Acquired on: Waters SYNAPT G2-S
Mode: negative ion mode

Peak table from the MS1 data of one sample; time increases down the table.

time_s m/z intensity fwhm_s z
1104 295.151 3.0e2 26 -
1104 474.138 2.8e2 130 -
1104 169.096 2.5e2 69 -
1104 356.908 2.3e2 23 -
1107 165.030 3.0e2 84 -
1107 215.134 2.9e2 55 -
1107 144.934 2.6e2 64 -
1107 341.135 2.4e2 26 -
1107 710.582 2.4e2 43 -
1110 365.143 2.6e2 79 -
1110 323.154 2.6e2 29 -
1110 594.810 2.6e2 37 -
1110 279.125 2.0e2 46 -
1110 966.577 1.9e2 35 -
1113 209.089 2.9e2 58 -
1113 287.222 2.7e2 122 -
1113 505.331 2.2e2 79 -
1113 723.528 2.2e2 52 -
1113 951.598 1.7e2 35 -
1116 474.266 3.2e2 107 -
1116 329.929 3.2e2 177 -
1116 278.147 3.2e2 38 -
1116 84.951 3.1e2 174 -
1116 640.413 2.6e2 50 -
1119 152.045 3.0e2 20 -
1119 835.553 2.6e2 52 -
1119 471.139 2.5e2 55 -
1119 411.335 2.4e2 58 -
1119 339.002 2.4e2 18 -
1119 179.044 2.4e2 35 -
1119 174.868 2.3e2 44 -
1119 299.185 2.2e2 41 -
1122 310.146 2.7e2 38 -
1122 326.929 2.6e2 26 -
1122 234.155 2.4e2 41 -
1122 481.313 2.3e2 20 -
1125 380.264 3.1e2 67 -
1125 180.867 3.1e2 64 -
1125 220.971 3.1e2 157 -
1125 659.361 1.8e2 55 -
1128 476.137 3.1e2 108 -
1128 275.166 2.6e2 64 -
1128 499.341 2.6e2 44 -
1128 481.406 2.3e2 49 -
1128 792.438 2.3e2 20 -
1128 182.867 2.0e2 17 -
1133 475.141 2.9e2 52 -
1133 247.173 2.9e2 101 -
1133 1101.783 2.8e2 32 -
1133 290.062 2.8e2 50 -
1133 255.126 2.7e2 23 -
1133 201.155 2.4e2 17 -
1133 709.517 2.4e2 35 -
1133 415.305 1.9e2 32 -
1136 526.828 2.6e2 49 -
1136 293.211 2.6e2 64 -
1136 599.345 2.3e2 47 -
1136 351.176 2.2e2 35 -
1136 655.383 1.8e2 43 -
1139 325.160 2.9e2 43 -
1139 298.129 2.8e2 43 -
1139 308.155 2.7e2 55 -
1139 267.160 2.6e2 37 -
1139 178.867 2.4e2 18 -
1139 161.013 2.3e2 55 -
1139 170.841 2.3e2 29 -
1139 227.077 2.2e2 15 -
1139 251.018 2.1e2 58 -
1139 253.110 2.1e2 29 -
1139 756.618 1.8e2 21 -
1142 92.940 3.0e2 70 -
1142 172.950 2.7e2 55 -
1142 585.330 2.7e2 55 -
1142 172.839 2.5e2 20 -
1142 500.829 2.4e2 87 -
1142 140.910 2.4e2 35 -
1142 510.120 2.4e2 41 -
1142 338.203 2.3e2 29 -
1142 323.217 2.3e2 26 -
1142 177.868 2.2e2 38 -
1142 145.940 2.0e2 18 -
1142 319.224 1.9e2 18 -
1145 354.196 2.9e2 55 -
1145 215.134 2.8e2 24 -
1145 157.910 2.8e2 47 -
1145 920.640 2.7e2 44 -
1145 463.291 2.4e2 41 -
1145 341.138 2.0e2 29 -
1148 223.138 3.2e2 29 -
1148 341.135 2.8e2 35 -
1148 479.222 1.7e2 29 -
1151 681.487 3.1e2 21 -
1151 364.870 2.8e2 87 -
1151 143.962 2.6e2 47 -
1151 1102.790 2.3e2 15 -
1151 232.935 2.2e2 35 -
1151 138.114 2.0e2 38 -
1154 117.939 3.2e2 32 -
1154 516.309 2.3e2 18 -
1154 209.089 2.2e2 38 -
